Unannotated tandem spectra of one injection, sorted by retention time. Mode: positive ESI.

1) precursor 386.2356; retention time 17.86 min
peak 59.0679 53
peak 74.0977 649
peak 74.1094 315
peak 84.0828 126
peak 88.1127 332
peak 102.1248 35
peak 240.9114 213
peak 300.8359 139
peak 327.0838 661
peak 341.0909 316
peak 369.1308 263
peak 386.2334 999

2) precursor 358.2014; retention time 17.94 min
peak 88.1150 22
peak 149.0296 26
peak 152.0609 60
peak 167.0864 32
peak 196.9793 35
peak 229.0450 42
peak 256.9639 149
peak 265.0669 36
peak 313.1430 82
peak 341.0934 999
peak 358.2043 153

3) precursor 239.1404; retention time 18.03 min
peak 98.9739 342
peak 105.0358 494
peak 113.0380 73
peak 127.0484 349
peak 128.0457 584
peak 154.0857 128
peak 163.0749 999
peak 169.0947 179
peak 194.9209 144
peak 197.0880 677
peak 221.1586 102

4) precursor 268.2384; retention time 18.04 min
peak 59.0516 132
peak 84.0814 210
peak 98.9836 257
peak 108.0791 209
peak 125.1028 171
peak 126.0940 211
peak 143.1528 749
peak 149.0211 410
peak 152.1028 236
peak 167.1514 111
peak 175.1337 152
peak 184.1050 155
peak 185.1867 156
peak 191.1590 119
peak 226.1526 172
peak 251.1572 121
peak 251.1896 205
peak 268.2350 999

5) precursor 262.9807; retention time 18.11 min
peak 82.9991 412
peak 100.9801 46
peak 101.0087 497
peak 101.9456 115
peak 104.9936 448
peak 142.9795 118
peak 143.0181 305
peak 143.0550 937
peak 159.0309 58
peak 162.0271 77
peak 164.9224 78
peak 180.9777 92
peak 202.9328 65
peak 202.9740 152
peak 203.0396 271
peak 203.0752 423
peak 203.1115 862
peak 262.9800 999

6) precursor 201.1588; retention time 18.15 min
peak 54.9916 29
peak 75.0598 59
peak 83.0011 44
peak 84.0763 45
peak 98.9755 999
peak 99.9804 422
peak 100.9604 124
peak 117.0998 32
peak 118.9438 160
peak 124.0249 33
peak 140.0031 50
peak 141.0010 120
peak 141.0122 39
peak 159.1088 37
peak 159.9377 37
peak 159.9701 333
peak 160.0350 226
peak 201.1591 668

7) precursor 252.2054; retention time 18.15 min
peak 84.0794 50
peak 101.0579 117
peak 102.1269 51
peak 109.0381 212
peak 126.0662 619
peak 139.0879 43
peak 149.0214 106
peak 150.0225 123
peak 151.0847 241
peak 168.0398 71
peak 168.0728 62
peak 168.1113 827
peak 169.0993 225
peak 179.1034 146
peak 210.1620 647
peak 235.1094 42
peak 235.1668 999
peak 252.2036 995

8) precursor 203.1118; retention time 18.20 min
peak 82.9991 999
peak 101.0089 782
peak 101.9526 91
peak 125.0133 70
peak 143.0157 320
peak 143.0553 893
peak 161.0778 40
peak 161.9720 105
peak 184.9762 86
peak 186.1220 43
peak 203.1119 381

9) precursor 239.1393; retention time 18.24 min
peak 59.0541 155
peak 84.0862 79
peak 102.0929 58
peak 105.0329 286
peak 110.0190 60
peak 127.0501 704
peak 128.0326 131
peak 152.0735 142
peak 152.9171 71
peak 155.0464 287
peak 155.0910 515
peak 163.0750 491
peak 170.0808 338
peak 178.9545 77
peak 194.9244 201
peak 197.0916 999
peak 197.1104 337
peak 222.1600 172

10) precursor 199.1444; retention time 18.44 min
peak 54.9865 65
peak 56.9690 46
peak 57.9368 147
peak 71.9602 78
peak 85.9406 94
peak 97.9976 34
peak 98.9633 321
peak 98.9760 911
peak 115.0488 44
peak 116.9490 309
peak 126.9683 92
peak 138.9658 38
peak 140.0037 189
peak 157.0980 162
peak 157.9751 999
peak 158.0159 436
peak 180.9783 313
peak 199.1463 638

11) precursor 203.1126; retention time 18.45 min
peak 82.9994 757
peak 101.0102 999
peak 101.9517 103
peak 143.0188 403
peak 143.0551 937
peak 161.0600 104
peak 161.0895 155
peak 203.1091 223

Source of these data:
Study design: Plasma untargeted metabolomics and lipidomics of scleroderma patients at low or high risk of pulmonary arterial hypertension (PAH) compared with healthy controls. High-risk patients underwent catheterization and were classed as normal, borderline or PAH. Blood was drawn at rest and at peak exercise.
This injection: method: reversed-phase LC-MS, positive mode, QTOF; run type: standard; material: lipid standards
Study: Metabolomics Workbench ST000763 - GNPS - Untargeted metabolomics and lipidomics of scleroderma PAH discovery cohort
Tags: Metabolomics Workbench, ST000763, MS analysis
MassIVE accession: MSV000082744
